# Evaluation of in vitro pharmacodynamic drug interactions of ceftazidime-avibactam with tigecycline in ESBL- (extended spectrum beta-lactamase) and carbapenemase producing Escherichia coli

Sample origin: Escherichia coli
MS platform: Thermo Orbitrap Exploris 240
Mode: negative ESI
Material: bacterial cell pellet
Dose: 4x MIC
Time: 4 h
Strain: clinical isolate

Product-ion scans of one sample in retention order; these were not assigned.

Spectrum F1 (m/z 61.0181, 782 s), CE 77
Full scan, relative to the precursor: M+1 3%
strong (>30%): 61.018

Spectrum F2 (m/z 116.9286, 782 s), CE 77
strong (>30%): 99.926 116.929
medium (5-30%): 73.030
weak (<5%): 52.967

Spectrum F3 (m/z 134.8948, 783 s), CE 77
strong (>30%): 134.895
medium (5-30%): 99.926
weak (<5%): 49.977

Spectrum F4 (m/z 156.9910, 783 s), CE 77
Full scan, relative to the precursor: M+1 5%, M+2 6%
strong (>30%): 59.014
medium (5-30%): 43.303 54.402 103.376

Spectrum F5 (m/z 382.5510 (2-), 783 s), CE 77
strong (>30%): 134.047 278.672
medium (5-30%): 153.546 319.632 346.817

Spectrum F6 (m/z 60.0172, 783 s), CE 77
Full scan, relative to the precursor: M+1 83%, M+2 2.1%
strong (>30%): 60.017
weak (<5%): 59.014

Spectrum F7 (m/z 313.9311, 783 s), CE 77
strong (>30%): 61.989
medium (5-30%): 70.907 156.820 203.191

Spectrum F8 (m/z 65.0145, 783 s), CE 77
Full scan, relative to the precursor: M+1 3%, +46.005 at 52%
strong (>30%): 65.015
weak (<5%): 54.444

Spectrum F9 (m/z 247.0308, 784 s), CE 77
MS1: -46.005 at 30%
strong (>30%): 77.011 124.020
medium (5-30%): 64.952 90.032 155.991
weak (<5%): 81.995 112.040 116.082

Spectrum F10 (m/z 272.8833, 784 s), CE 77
strong (>30%): 99.926 116.929
medium (5-30%): 56.976 94.944 128.931 151.930 214.828

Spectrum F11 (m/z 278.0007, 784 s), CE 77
strong (>30%): 61.989 116.804 166.970 194.978 228.485 274.488

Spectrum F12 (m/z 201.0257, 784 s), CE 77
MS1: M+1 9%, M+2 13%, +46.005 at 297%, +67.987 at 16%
strong (>30%): 59.014
weak (<5%): 64.042 92.915

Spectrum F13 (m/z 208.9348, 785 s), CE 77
strong (>30%): 48.829 51.666 68.079 97.065

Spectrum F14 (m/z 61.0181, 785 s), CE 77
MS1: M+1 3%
strong (>30%): 61.018

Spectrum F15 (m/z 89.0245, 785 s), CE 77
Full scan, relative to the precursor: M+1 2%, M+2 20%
strong (>30%): 43.019 89.025

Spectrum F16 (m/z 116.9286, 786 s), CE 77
strong (>30%): 99.926 116.929
medium (5-30%): 73.030

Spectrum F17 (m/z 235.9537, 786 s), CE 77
strong (>30%): 52.971 59.014 59.494 60.667 83.708 84.762 108.460 114.408 209.456

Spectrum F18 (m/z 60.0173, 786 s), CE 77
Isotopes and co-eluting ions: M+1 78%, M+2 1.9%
strong (>30%): 60.017

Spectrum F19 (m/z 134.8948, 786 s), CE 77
strong (>30%): 134.895
medium (5-30%): 99.926
weak (<5%): 109.865

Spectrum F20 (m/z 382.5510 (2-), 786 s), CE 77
strong (>30%): 134.047 151.390 158.925 568.313 684.505

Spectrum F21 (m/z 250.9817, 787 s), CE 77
strong (>30%): 68.141 83.937 121.100 157.720 162.405 168.423

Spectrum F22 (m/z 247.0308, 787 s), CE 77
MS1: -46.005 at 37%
strong (>30%): 64.953 77.011 124.020
medium (5-30%): 50.988 74.995 90.032 122.004 155.992 178.006

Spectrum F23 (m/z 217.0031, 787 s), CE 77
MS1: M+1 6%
strong (>30%): 59.014 174.993
medium (5-30%): 217.004

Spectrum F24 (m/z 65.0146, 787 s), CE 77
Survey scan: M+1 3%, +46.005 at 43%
strong (>30%): 65.015
medium (5-30%): 55.165

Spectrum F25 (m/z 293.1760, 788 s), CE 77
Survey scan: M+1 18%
strong (>30%): 220.146 221.155 236.106
medium (5-30%): 273.701

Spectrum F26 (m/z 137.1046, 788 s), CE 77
strong (>30%): 137.105
medium (5-30%): 78.049 99.926

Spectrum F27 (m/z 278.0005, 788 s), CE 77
strong (>30%): 61.989 108.477 171.649

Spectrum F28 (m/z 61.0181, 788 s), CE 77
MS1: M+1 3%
strong (>30%): 61.018

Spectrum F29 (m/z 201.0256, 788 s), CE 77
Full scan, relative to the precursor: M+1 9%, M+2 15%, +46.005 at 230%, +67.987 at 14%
strong (>30%): 59.014
medium (5-30%): 50.464 63.957 74.561 81.741
weak (<5%): 46.886 47.296 56.561 58.682 65.816

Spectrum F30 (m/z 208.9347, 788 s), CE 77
strong (>30%): 102.862 122.032 171.018 181.050

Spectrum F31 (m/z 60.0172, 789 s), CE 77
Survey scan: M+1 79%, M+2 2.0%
strong (>30%): 60.017

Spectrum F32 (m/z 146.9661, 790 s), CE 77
strong (>30%): 61.988
medium (5-30%): 129.019
weak (<5%): 45.993

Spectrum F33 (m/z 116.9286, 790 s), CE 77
strong (>30%): 99.926 116.929
medium (5-30%): 73.030
weak (<5%): 43.946

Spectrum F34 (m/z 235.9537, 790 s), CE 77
strong (>30%): 50.612 59.014 66.434 88.503 128.217 136.396 189.194

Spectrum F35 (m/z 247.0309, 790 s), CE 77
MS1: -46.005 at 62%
strong (>30%): 64.953 77.011 124.020
medium (5-30%): 77.157

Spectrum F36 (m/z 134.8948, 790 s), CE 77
strong (>30%): 134.895
medium (5-30%): 99.926
weak (<5%): 73.987 105.131

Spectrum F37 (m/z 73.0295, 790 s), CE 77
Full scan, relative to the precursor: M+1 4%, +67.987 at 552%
strong (>30%): 73.030
medium (5-30%): 47.776

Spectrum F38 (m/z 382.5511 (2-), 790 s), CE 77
strong (>30%): 95.228 102.870 131.136 134.048 152.718 158.925 320.052 339.079 583.814 741.690

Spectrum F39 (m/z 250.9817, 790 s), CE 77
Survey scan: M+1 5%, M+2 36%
strong (>30%): 128.229 156.580 189.232 236.085

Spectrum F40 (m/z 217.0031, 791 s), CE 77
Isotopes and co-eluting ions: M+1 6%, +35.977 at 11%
strong (>30%): 59.014 174.993
medium (5-30%): 217.003
weak (<5%): 88.898

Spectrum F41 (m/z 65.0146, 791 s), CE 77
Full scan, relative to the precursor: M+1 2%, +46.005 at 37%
strong (>30%): 65.015
weak (<5%): 48.487

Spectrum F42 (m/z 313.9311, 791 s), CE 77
strong (>30%): 61.988
medium (5-30%): 52.999 88.948 140.160

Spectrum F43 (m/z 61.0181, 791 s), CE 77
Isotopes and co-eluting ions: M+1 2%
strong (>30%): 61.018

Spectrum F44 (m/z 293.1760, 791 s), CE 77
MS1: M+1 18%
strong (>30%): 220.146 221.155 236.106
medium (5-30%): 95.880 274.884

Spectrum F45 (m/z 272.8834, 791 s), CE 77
strong (>30%): 99.926 116.929
medium (5-30%): 55.023 272.882

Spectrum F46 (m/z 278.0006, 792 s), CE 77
strong (>30%): 61.988 71.548 85.512 85.744 110.019 115.976 122.769

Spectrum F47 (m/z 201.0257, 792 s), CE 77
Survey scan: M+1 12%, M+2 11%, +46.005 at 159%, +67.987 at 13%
strong (>30%): 59.014
medium (5-30%): 201.025
weak (<5%): 197.321

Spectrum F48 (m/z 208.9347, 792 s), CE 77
strong (>30%): 48.715 54.156 76.795 80.649 104.080 120.912 146.429 175.711 192.024

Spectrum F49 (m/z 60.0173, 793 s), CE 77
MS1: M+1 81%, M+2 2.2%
strong (>30%): 60.017

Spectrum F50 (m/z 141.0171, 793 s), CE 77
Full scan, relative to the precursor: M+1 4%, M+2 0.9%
strong (>30%): 59.014

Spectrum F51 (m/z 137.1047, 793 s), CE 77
strong (>30%): 99.926 137.104
medium (5-30%): 94.981

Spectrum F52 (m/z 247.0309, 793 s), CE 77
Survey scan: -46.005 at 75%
strong (>30%): 64.953 77.011 124.020
medium (5-30%): 90.033 124.030 155.992 242.928

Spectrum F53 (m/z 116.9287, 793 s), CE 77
strong (>30%): 99.926 116.929
medium (5-30%): 73.030
weak (<5%): 53.011 99.009

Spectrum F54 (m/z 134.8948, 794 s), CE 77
strong (>30%): 134.895
medium (5-30%): 99.926
weak (<5%): 80.090

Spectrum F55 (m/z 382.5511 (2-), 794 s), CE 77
strong (>30%): 96.970 99.794 134.048 206.142
medium (5-30%): 194.971

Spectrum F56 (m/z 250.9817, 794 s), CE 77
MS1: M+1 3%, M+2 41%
strong (>30%): 51.292 53.393 63.704 114.314

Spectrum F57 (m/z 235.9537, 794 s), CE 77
strong (>30%): 50.161 59.014 73.753 82.606

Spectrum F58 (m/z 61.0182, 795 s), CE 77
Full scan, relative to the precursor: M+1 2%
strong (>30%): 61.018

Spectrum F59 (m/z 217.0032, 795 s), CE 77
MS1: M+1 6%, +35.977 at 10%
strong (>30%): 59.014
medium (5-30%): 174.993 217.004
weak (<5%): 59.710 62.476 67.544 81.612 91.691 113.499 188.264

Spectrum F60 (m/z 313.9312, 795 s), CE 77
strong (>30%): 61.988
medium (5-30%): 107.250 118.572 176.224 265.785

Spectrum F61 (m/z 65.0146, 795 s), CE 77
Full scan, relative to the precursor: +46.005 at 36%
strong (>30%): 65.015
weak (<5%): 51.651

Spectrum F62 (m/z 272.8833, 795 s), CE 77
strong (>30%): 99.926 116.929
medium (5-30%): 125.031 272.884

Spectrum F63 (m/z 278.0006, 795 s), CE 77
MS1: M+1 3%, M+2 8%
strong (>30%): 53.722 57.924 62.511 63.155 69.629 92.657
